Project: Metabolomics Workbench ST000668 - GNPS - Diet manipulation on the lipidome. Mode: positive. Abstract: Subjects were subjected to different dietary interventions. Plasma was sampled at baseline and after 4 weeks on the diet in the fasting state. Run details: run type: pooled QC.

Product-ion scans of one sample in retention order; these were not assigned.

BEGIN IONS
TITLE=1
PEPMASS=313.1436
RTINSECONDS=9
149.0222 100
91.0565 25
205.0838 12
313.1407 9
160.1101 8
123.1172 7
195.0547 7
59.0637 5
133.0988 5
177.1380 4
END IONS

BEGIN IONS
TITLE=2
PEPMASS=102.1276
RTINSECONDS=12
60.0421 100
60.0790 26
END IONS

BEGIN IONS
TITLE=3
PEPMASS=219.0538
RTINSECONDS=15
177.0321 100
195.0417 93
195.0056 68
98.9701 63
116.9785 37
134.9881 25
56.9630 22
203.1293 17
176.9966 17
200.0458 12
71.9483 10
159.0239 8
152.9989 6
54.9860 6
END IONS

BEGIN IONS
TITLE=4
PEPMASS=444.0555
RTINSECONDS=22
162.1100 100
176.0639 38
176.0068 22
162.0482 16
182.0551 15
331.0559 14
340.0776 11
278.8950 8
331.2085 7
330.7473 7
160.0369 5
261.1164 5
256.0892 5
112.8968 4
END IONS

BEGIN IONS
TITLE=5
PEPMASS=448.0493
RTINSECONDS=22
162.1108 100
176.0661 23
176.0082 14
330.7607 10
164.0224 9
198.0941 8
299.1338 8
176.0314 8
405.9936 7
220.0938 7
241.0796 5
220.0635 5
212.8357 5
443.9099 5
END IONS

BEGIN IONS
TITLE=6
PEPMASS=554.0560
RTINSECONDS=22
162.1119 100
176.0646 31
278.8963 26
176.0071 25
390.0210 20
249.0809 14
447.9752 13
411.9582 13
331.0457 13
338.2151 12
198.1019 11
112.8971 10
357.9995 10
331.1150 9
END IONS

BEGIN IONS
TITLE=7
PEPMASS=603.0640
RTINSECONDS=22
162.1126 100
554.2664 70
294.8731 30
176.0668 28
443.9129 28
508.7635 27
176.0076 25
136.9415 24
331.0412 22
292.8773 20
276.9054 20
603.0560 18
411.9639 18
226.0189 18
END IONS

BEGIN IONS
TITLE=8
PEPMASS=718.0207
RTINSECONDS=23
604.9084 100
276.9011 94
440.9048 89
292.8744 85
294.8719 76
606.9085 74
300.9461 74
278.8974 67
522.9155 63
284.9698 59
442.9047 59
218.9425 58
316.9193 57
524.8981 39
END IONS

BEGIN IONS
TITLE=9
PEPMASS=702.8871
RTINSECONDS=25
292.8747 100
316.9178 65
570.8305 59
472.8521 49
218.9423 48
300.9462 46
234.9162 39
702.8920 35
668.8101 33
622.8811 30
514.8675 28
332.8929 27
530.9783 26
284.9729 24
END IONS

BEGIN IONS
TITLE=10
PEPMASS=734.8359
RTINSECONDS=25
292.8752 100
734.8371 73
316.9195 55
570.8345 51
472.8544 50
300.9455 43
538.8845 39
554.8563 38
218.9421 35
276.9016 33
636.8616 33
456.8842 31
702.8940 26
234.9159 26
END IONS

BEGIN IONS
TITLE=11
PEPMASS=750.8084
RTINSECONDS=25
292.8747 100
570.8331 66
554.8570 54
316.9196 50
472.8579 47
734.8420 44
750.8139 37
300.9461 35
456.8816 28
652.8344 23
234.9165 22
276.9002 22
218.9419 21
538.8834 20
END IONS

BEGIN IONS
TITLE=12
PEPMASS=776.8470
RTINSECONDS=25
292.8753 100
776.8579 99
316.9197 99
596.8731 68
498.8966 52
570.8311 50
472.8561 50
300.9455 50
318.9169 49
554.8581 47
750.8088 42
678.8766 40
218.9422 38
578.9028 37
END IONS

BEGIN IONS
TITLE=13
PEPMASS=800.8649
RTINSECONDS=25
776.8531 100
316.9195 83
318.9174 55
596.8765 52
292.8740 51
498.8951 46
300.9435 39
678.8793 32
578.8986 31
554.8542 31
218.9419 30
750.8143 29
580.9003 28
800.8649 28
END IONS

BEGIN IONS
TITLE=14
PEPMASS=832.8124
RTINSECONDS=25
776.8550 100
832.8119 91
316.9190 70
292.8764 63
554.8550 53
596.8723 52
734.8371 47
800.8611 45
472.8539 45
318.9193 40
300.9478 40
580.8991 40
538.8878 37
498.8985 36
END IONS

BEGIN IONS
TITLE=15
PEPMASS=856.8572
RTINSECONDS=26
856.8572 100
578.8997 79
316.9194 69
496.8974 51
480.9251 50
676.8789 38
758.8786 38
832.8161 34
300.9448 30
660.9056 30
292.8752 28
776.8547 27
594.8758 25
398.9218 23
END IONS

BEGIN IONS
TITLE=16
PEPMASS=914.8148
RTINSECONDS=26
856.8583 100
316.9198 71
578.9021 60
480.9258 48
496.8974 46
676.8845 41
300.9453 36
758.8799 33
594.8743 24
398.9213 24
562.9268 23
734.8407 22
660.9039 21
218.9422 20
END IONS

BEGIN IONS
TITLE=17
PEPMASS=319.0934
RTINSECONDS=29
319.0966 100
138.9386 96
136.9399 51
220.9411 15
218.9438 14
236.9103 12
274.9087 10
176.8746 10
160.8981 4
143.0856 3
END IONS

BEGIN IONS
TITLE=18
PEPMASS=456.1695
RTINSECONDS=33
409.1619 100
456.1701 78
387.1797 11
END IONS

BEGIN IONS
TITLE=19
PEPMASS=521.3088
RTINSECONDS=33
521.3091 100
456.1707 59
409.1614 23
387.1790 2
439.1987 2
END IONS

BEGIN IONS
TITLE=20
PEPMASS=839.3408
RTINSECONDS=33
453.1666 100
425.1362 39
839.3408 20
521.3089 4
END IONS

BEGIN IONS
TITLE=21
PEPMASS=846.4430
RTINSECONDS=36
415.2097 100
432.2363 59
846.4388 41
119.0853 14
281.1380 12
135.0802 5
502.3145 3
397.2002 3
END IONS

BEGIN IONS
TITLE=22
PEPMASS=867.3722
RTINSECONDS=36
453.1656 100
867.3668 39
454.5541 28
454.7206 22
454.8800 18
454.0581 13
454.4095 12
455.0565 11
454.3785 11
454.0780 8
454.2440 8
451.7229 6
END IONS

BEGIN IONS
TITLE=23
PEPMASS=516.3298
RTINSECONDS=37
473.2651 100
417.2177 32
102.1276 23
516.3306 20
434.2459 5
END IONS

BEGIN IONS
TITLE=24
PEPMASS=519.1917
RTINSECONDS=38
473.2645 100
437.1935 74
516.3324 44
417.2184 33
519.1940 11
434.2434 5
END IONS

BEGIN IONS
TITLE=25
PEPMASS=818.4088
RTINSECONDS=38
415.2122 100
432.2380 62
437.1934 57
473.2646 44
387.1801 21
516.3319 20
818.4114 18
119.0850 15
417.2174 12
404.2081 12
519.3295 7
519.1938 7
281.1378 7
135.0797 4
END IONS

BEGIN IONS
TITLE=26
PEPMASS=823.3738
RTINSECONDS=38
415.2119 100
437.1935 96
432.2388 51
387.1811 18
823.3671 18
818.4122 18
473.2639 17
409.1623 11
404.2084 9
516.3313 7
281.1397 5
417.2181 4
453.1694 4
519.3282 3
END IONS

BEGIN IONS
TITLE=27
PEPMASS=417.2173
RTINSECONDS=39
119.0850 100
120.0885 67
121.0911 16
417.2181 14
135.0801 7
117.0714 4
136.0835 4
397.2010 3
133.0643 3
END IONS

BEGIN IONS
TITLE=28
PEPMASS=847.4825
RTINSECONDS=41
416.2151 100
415.2109 99
432.2377 48
433.2421 48
119.0858 13
281.1385 8
120.0889 4
135.0803 4
282.1416 3
616.4635 3
END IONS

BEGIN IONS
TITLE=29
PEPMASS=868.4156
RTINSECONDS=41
453.1664 100
454.1708 98
415.2120 3
416.2167 3
END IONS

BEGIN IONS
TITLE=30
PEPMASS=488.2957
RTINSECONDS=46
437.1925 100
474.2744 71
488.2967 11
415.2107 10
119.0863 5
END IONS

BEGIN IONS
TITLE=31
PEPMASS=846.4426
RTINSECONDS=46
415.2112 100
432.2383 44
846.4426 21
119.0860 10
281.1389 8
END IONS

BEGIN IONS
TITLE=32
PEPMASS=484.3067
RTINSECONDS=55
365.1346 100
484.3048 50
449.3616 21
431.3505 21
467.3701 19
403.3564 16
413.3405 14
88.1125 13
389.3389 4
365.2788 3
END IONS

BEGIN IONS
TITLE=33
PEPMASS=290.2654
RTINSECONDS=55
290.2677 100
242.2504 29
57.0716 12
56.0528 10
122.0792 7
88.0769 7
118.0816 6
58.0664 5
58.0778 5
74.0632 5
214.2153 2
END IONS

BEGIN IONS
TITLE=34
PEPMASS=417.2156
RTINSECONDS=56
415.2105 100
119.0851 43
133.0646 22
281.1369 19
135.0796 18
290.2681 14
120.0881 13
400.1971 11
417.2173 9
398.2025 9
344.1331 7
242.2487 4
END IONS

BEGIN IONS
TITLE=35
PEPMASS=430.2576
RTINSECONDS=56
415.2113 100
133.0637 81
251.1266 27
281.1388 19
344.1309 15
290.2677 13
430.2619 12
400.2012 12
88.1119 10
417.2181 8
135.0795 6
343.1274 6
398.2029 5
397.1967 4
END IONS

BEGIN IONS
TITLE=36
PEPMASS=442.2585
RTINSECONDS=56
437.1934 100
415.2112 32
442.2579 14
119.0852 10
281.1384 6
397.1997 4
END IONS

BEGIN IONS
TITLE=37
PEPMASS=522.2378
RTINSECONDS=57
449.1484 100
437.1938 66
473.2646 34
393.0858 29
415.2122 22
442.2577 14
522.2370 13
337.0234 8
461.2234 6
478.2337 6
260.9936 5
433.1817 5
397.1968 4
505.2227 4
END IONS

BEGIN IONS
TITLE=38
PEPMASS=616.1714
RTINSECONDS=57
449.1466 100
437.1934 38
393.0858 38
616.1763 23
473.2657 22
415.2107 12
337.0237 11
522.2378 11
442.2581 10
260.9927 6
461.2193 5
509.2044 4
453.1433 3
478.2365 3
END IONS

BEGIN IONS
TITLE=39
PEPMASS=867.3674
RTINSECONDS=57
449.1494 100
453.1663 71
616.1776 54
437.1915 44
393.0873 42
473.2615 24
522.2377 16
557.1671 14
509.2108 13
616.4615 11
415.2086 11
337.0253 10
442.2623 10
478.2330 6
END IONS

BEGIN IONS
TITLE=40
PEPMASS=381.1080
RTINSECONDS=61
163.0746 100
230.2478 28
381.1098 15
343.1511 14
173.0942 6
337.2163 4
END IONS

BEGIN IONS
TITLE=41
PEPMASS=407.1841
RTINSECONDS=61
163.0747 100
407.1800 73
230.2454 47
343.1523 46
381.1089 36
388.2061 27
399.1960 23
315.1345 22
337.2079 18
175.0151 15
371.1955 14
343.1262 14
388.2236 11
173.1013 8
END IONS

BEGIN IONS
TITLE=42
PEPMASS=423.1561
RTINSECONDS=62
407.1792 100
163.0748 78
423.1579 46
371.1985 43
230.2478 41
388.2093 36
343.1528 28
407.1351 24
381.1094 19
407.2732 18
337.2112 17
399.1987 16
407.3102 12
315.1316 10
END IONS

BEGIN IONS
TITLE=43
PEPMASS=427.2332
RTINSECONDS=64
59.0626 100
427.2362 69
299.2558 49
186.9997 19
299.1353 11
245.2276 10
130.9371 9
263.2400 8
299.2187 8
243.0590 7
133.1033 5
115.0597 5
281.2446 5
119.0855 4
END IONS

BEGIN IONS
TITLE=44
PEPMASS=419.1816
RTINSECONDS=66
419.1826 100
397.1999 97
263.1261 84
149.0220 67
414.2380 21
279.0955 20
133.0641 17
207.1000 16
135.0796 16
209.0790 14
279.1603 12
191.0686 12
341.0923 11
223.0949 7
END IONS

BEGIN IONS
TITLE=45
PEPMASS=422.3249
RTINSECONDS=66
419.1813 100
397.1994 70
263.1279 46
149.0222 25
414.2372 17
341.0931 15
422.3225 14
209.0818 9
405.1543 9
191.0689 8
419.3036 7
279.1087 5
207.1081 3
END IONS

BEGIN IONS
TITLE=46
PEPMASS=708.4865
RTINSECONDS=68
518.3235 100
708.4893 27
184.0726 26
468.3085 25
473.2612 16
500.3145 6
691.4609 4
END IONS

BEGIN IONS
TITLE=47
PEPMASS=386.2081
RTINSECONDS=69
274.2725 100
318.2995 32
256.2628 17
301.1378 10
313.1217 9
149.0229 7
219.1362 5
119.0842 4
159.0788 3
215.1387 3
205.0880 3
END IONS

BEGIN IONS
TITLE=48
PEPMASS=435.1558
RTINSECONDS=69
274.2726 100
435.1554 35
318.2982 30
256.2615 16
313.1212 14
301.1418 12
173.1297 6
149.0231 5
386.2718 5
386.3320 5
219.1408 5
157.1001 4
279.1555 4
159.1190 4
END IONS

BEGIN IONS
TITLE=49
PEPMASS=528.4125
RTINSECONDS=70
494.3226 100
184.0725 45
397.1995 13
476.3108 7
435.1551 7
274.2724 7
484.3811 5
467.3660 5
263.1261 4
442.2612 4
528.4058 4
318.2975 4
END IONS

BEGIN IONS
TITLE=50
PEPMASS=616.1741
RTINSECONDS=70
494.3238 100
616.1750 36
184.0728 32
476.3126 11
397.2005 10
274.2742 6
528.4061 6
435.1563 6
484.3829 5
263.1275 5
442.2547 5
511.4054 4
318.2978 4
511.3784 3
END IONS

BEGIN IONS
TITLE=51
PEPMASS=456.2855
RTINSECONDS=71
399.2511 100
59.0620 37
199.0713 33
456.2820 32
299.1615 29
399.3294 29
399.2073 28
135.0789 27
156.1376 25
149.0221 23
317.2128 16
136.0816 16
191.0683 12
179.0761 10
END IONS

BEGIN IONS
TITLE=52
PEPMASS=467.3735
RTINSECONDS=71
399.2472 100
456.2852 87
156.1392 50
299.1577 32
399.2041 29
149.0222 26
399.3206 25
199.0717 24
251.2148 17
391.1908 15
391.2865 14
317.1115 13
167.0354 11
246.2280 11
END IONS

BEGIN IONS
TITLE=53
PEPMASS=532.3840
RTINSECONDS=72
520.3385 100
184.0729 94
532.3885 15
515.3589 4
399.2516 4
502.3259 4
END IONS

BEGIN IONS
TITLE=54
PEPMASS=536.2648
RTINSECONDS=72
520.3372 100
184.0727 44
532.3874 26
515.3586 8
502.3278 6
532.2795 5
399.2500 4
519.2372 3
END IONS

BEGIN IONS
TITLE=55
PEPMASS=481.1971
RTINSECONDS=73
481.2020 100
455.2466 33
427.3042 31
315.1742 24
444.3162 23
399.2470 21
399.2157 16
455.3157 13
455.1695 13
265.1331 13
165.0922 12
233.1883 12
455.3796 10
287.2553 8
END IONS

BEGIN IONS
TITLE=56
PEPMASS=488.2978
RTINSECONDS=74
133.0640 100
481.1937 54
249.1105 50
488.2947 34
444.3283 23
231.1022 21
291.1563 18
399.2469 18
471.3319 17
427.3060 17
119.0860 16
135.0792 16
455.2454 15
425.2299 10
END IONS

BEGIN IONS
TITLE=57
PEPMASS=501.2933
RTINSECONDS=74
59.0620 100
133.0633 99
249.1098 69
501.2927 60
488.3568 57
481.1949 55
488.3017 47
231.1008 40
427.2995 28
471.3264 25
291.1574 24
309.1631 22
455.2466 18
444.3253 18
END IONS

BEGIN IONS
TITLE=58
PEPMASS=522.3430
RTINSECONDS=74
522.3433 100
516.3051 92
184.0719 51
457.2311 38
185.0748 23
481.1972 18
186.0769 17
501.2913 14
249.1122 12
488.3028 10
488.3592 9
415.2110 8
444.3258 7
471.2755 6
END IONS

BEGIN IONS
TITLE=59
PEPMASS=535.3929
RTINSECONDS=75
526.2910 100
522.3450 85
385.2724 59
535.3949 59
516.3087 48
508.2787 19
457.2303 19
184.0728 17
339.2481 17
526.3425 16
481.1923 9
467.2681 9
488.2985 8
501.2938 8
END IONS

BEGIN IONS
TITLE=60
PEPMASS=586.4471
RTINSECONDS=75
535.3948 100
526.2921 93
522.3450 75
586.4501 61
385.2706 42
516.3074 30
339.2484 25
415.2538 23
457.2345 14
508.2852 13
133.0851 13
526.3507 8
500.3766 8
184.0717 7
END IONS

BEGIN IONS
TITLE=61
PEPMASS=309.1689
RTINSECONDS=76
133.0628 100
249.1156 18
231.1082 18
165.0864 10
131.1003 7
151.0736 4
END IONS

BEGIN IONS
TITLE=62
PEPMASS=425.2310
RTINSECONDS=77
133.0641 100
291.1617 17
231.1039 15
135.0794 13
144.0978 12
133.0990 9
99.0462 7
161.1282 4
159.1154 4
149.0244 4
59.0599 4
83.0522 3
END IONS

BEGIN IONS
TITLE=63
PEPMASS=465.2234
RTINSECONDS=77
424.3422 100
465.2208 72
133.0644 57
425.3496 40
405.1653 40
135.0812 14
231.1036 9
291.1552 8
447.3443 6
233.1165 6
249.1115 5
361.3083 4
END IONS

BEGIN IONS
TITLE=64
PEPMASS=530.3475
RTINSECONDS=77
465.2216 100
337.2734 60
424.3435 59
405.1692 46
478.2947 34
478.3233 24
530.3487 21
88.1137 16
425.3498 15
317.2706 12
281.2451 11
465.3470 11
291.1550 9
299.2554 7
END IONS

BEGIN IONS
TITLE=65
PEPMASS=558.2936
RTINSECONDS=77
558.2962 100
499.2229 17
465.2269 14
337.2737 10
424.3417 9
405.1685 5
425.3427 4
478.2943 4
478.3183 3
299.2583 3
162.9563 2
317.2693 2
530.3405 2
104.1082 2
END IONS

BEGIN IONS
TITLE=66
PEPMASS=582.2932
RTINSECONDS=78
566.3201 100
507.2479 46
582.2938 39
558.2945 36
499.2207 7
523.2189 5
END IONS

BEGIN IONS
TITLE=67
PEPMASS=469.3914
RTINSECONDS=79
342.2466 100
307.2607 28
342.1002 22
175.1094 21
135.1144 19
121.1036 18
57.0705 12
151.1455 10
133.0927 9
184.0748 5
END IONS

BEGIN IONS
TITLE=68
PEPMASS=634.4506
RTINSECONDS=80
521.3434 100
184.0725 29
634.4506 13
503.3325 10
185.0759 8
END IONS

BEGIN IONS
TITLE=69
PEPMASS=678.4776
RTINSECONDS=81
521.3416 100
678.4769 59
634.4529 40
503.3315 10
617.4235 9
184.0730 8
618.1813 8
661.4525 8
618.3045 6
291.2310 6
END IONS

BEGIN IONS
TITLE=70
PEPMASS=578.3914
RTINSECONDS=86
520.3389 100
570.3531 40
184.0724 17
578.3894 11
502.2913 10
502.3250 6
451.1622 3
END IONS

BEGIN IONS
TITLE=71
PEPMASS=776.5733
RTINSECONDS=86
776.5736 100
520.3391 47
591.3583 12
570.3545 5
578.3936 5
502.3279 4
133.0852 3
184.0725 3
177.1110 2
759.5488 2
451.1643 2
END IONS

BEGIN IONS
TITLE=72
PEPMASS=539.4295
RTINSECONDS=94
534.2925 100
475.2219 18
521.4180 17
503.4093 6
539.4340 6
489.2277 5
504.4126 4
522.4240 3
END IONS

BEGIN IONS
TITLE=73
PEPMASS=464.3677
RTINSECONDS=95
223.1681 100
447.3459 83
464.3715 57
447.1654 28
205.1578 26
429.3380 25
163.1480 23
411.3241 19
187.1485 14
401.3415 12
135.0795 12
153.0909 11
149.0950 10
387.3246 8
END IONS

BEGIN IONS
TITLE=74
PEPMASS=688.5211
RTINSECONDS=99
644.4929 100
688.5191 57
459.2785 17
600.4664 17
503.3049 10
133.0853 5
177.1110 4
627.4674 3
415.2534 3
END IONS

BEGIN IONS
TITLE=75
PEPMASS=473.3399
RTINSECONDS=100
468.3877 100
283.1747 83
473.3444 50
400.3418 24
451.3617 23
177.1111 10
133.0862 8
239.1504 4
END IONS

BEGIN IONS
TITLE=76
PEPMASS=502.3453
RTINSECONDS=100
497.3433 100
184.0733 53
185.0763 15
479.3316 14
502.3484 9
125.0000 4
314.2797 4
END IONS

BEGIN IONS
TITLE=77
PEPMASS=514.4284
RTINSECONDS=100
512.4157 100
327.2013 54
497.3428 18
495.3871 10
133.0852 7
177.1116 6
502.3471 5
329.2077 4
479.3368 4
END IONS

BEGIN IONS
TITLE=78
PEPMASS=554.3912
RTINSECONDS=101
496.3399 100
546.3557 72
184.0730 37
522.3542 22
518.3206 11
554.3912 8
459.2474 6
528.3453 5
478.3289 5
END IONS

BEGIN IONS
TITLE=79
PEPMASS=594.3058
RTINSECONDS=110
534.2930 100
594.3043 34
184.0722 25
475.2200 17
535.2776 12
478.2588 3
559.4649 3
END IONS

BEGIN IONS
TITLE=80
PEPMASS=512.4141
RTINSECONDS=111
496.3395 100
184.0729 35
478.3284 11
512.4138 7
END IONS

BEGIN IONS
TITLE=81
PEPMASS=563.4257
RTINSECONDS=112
544.3347 100
485.2624 63
563.4267 49
560.3090 38
522.3538 13
339.2510 12
501.2362 9
339.2863 4
504.3432 3
END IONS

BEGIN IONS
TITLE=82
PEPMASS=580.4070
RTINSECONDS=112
522.3555 100
544.3367 82
563.4277 63
485.2637 46
560.3101 33
339.2502 22
184.0729 15
580.4006 9
501.2372 8
504.3418 5
END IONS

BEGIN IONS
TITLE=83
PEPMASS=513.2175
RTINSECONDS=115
457.1507 100
513.2133 36
496.4028 5
END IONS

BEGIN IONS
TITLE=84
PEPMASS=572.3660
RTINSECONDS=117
570.4573 100
371.2269 34
572.3692 12
133.0856 6
177.1113 5
553.4306 5
373.2330 4
372.2293 4
END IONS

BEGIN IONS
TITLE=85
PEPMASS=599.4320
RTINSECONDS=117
570.4581 100
572.4631 74
572.3707 31
371.2274 27
372.2325 10
373.2330 10
337.2042 7
184.0734 5
553.4306 4
END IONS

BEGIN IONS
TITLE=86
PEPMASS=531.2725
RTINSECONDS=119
526.4315 100
327.2009 38
509.4037 8
531.2727 4
177.1124 3
END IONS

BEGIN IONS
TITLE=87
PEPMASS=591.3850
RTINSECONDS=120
532.3362 100
591.3851 59
473.2632 53
327.2890 6
END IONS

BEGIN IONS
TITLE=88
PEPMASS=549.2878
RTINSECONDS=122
480.3431 100
532.2744 32
119.0845 11
376.3166 9
184.0722 8
339.2879 6
120.0890 5
299.0594 3
END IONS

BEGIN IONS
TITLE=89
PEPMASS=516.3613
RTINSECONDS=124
487.3593 100
482.4029 52
283.1734 25
482.3585 13
465.3757 11
516.3618 9
457.2903 4
END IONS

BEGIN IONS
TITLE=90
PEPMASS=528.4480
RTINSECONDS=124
487.3594 100
482.4034 51
283.1737 27
516.3630 19
482.3573 14
465.3747 11
328.2026 9
457.2920 8
329.2047 8
133.0858 5
END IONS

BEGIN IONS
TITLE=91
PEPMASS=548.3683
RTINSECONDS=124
531.2736 100
119.0855 35
487.3590 18
548.3649 14
397.1996 10
482.4035 9
528.4347 9
263.1275 8
133.0643 7
411.1791 5
307.1163 3
516.3615 3
END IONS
